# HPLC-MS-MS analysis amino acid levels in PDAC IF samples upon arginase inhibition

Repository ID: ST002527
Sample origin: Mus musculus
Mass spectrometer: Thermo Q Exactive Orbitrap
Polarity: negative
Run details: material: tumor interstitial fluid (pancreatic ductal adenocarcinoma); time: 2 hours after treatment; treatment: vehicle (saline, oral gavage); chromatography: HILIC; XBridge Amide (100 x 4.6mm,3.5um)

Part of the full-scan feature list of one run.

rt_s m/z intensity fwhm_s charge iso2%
239 449.151 7.3e4 8 - -
239 118.041 6.7e4 23 - -
239 154.051 6.6e4 6 - -
239 222.023 6.5e4 7 - -
239 115.059 4.2e4 81 - -
239 113.025 3.8e4 77 - -
241 193.124 4.7e5 8 - -
241 311.223 3.5e5 11 1 -
241 163.113 3.0e5 8 - -
241 209.118 1.7e5 8 - -
241 185.028 1.6e5 10 - -
241 321.169 1.1e5 6 - -
241 377.200 9.3e4 11 - -
241 479.338 9.2e4 6 - -
241 225.008 8.5e4 6 - -
241 253.181 6.4e4 22 - -
241 125.900 6.4e4 13 - -
241 157.872 6.1e4 18 - -
241 127.077 4.7e4 7 - -
241 267.101 3.8e4 10 - -
242 275.142 4.5e5 7 1 35
242 157.087 3.0e5 9 - -
242 227.166 1.9e5 9 - -
242 195.066 9.4e4 7 - -
242 263.166 8.2e4 10 - -
242 413.182 7.7e4 6 - -
242 229.181 7.1e4 20 - -
242 417.285 5.9e4 14 - -
242 391.286 5.1e4 10 - -
242 347.200 4.3e4 9 - -
242 365.269 3.7e4 11 - -
243 248.080 5.7e5 7 2 -
243 236.079 5.0e5 7 1 -
243 313.239 4.5e5 9 1 -
243 155.108 3.6e5 9 - -
243 483.177 2.5e5 7 - -
243 167.108 2.2e5 9 - -
243 188.112 1.4e5 6 - -
243 149.001 1.4e5 23 - -
243 467.203 1.2e5 7 - -
243 315.197 1.1e5 10 - -
243 147.118 9.6e4 7 - -
243 349.216 9.3e4 6 - -
243 288.182 9.1e4 7 - -
243 481.188 9.0e4 7 - -
243 287.223 7.2e4 6 - -
243 207.103 7.0e4 9 - -
243 375.218 7.0e4 13 - -
243 497.168 6.7e4 6 - -
243 309.208 6.0e4 20 - -
243 227.129 5.7e4 19 - -
243 225.150 5.4e4 17 - -
243 266.079 5.0e4 10 - -
243 181.992 3.5e4 9 - -
245 185.118 5.5e5 6 - -
245 253.145 3.8e5 6 - -
245 211.134 3.7e5 8 - -
245 297.135 2.7e5 7 - -
245 383.244 2.7e5 7 1 -
245 357.156 2.6e5 6 - -
245 171.012 2.1e5 7 - -
245 436.284 2.1e5 7 - -
245 465.167 2.1e5 7 - -
245 333.208 1.9e5 7 - -
245 389.192 1.9e5 7 - -
245 328.083 1.9e5 20 - -
245 143.108 1.8e5 49 - -
245 353.234 1.6e5 7 - -
245 480.310 1.6e5 6 - -
245 192.083 1.4e5 6 - -
245 185.075 1.3e5 6 - -
245 183.103 1.1e5 7 - -
245 452.279 1.1e5 7 - -
245 371.157 1.0e5 6 - -
245 249.126 1.0e5 6 - -
245 199.134 8.9e4 10 - -
245 201.150 8.9e4 7 - -
245 264.137 8.9e4 7 - -
245 297.147 8.6e4 6 - -
245 369.229 8.4e4 6 - -
245 462.299 8.1e4 6 - -
245 283.192 8.1e4 9 - -
245 464.315 7.7e4 6 - -
245 199.091 7.5e4 7 - -
245 359.191 7.3e4 7 - -
245 285.207 7.1e4 7 - -
245 141.011 7.1e4 20 - -
245 349.202 6.3e4 6 - -
245 125.900 6.2e4 26 - -
245 177.092 6.2e4 6 - -
245 179.072 6.1e4 7 - -
245 251.129 5.8e4 23 - -
245 281.176 5.4e4 13 - -
245 179.012 5.1e4 21 - -
245 243.028 3.8e4 11 - -
245 174.099 3.3e4 62 - -
246 333.111 6.8e5 7 1 32
246 329.079 8.8e4 17 - -
246 199.007 8.3e4 10 - -
246 163.040 8.1e4 13 - -
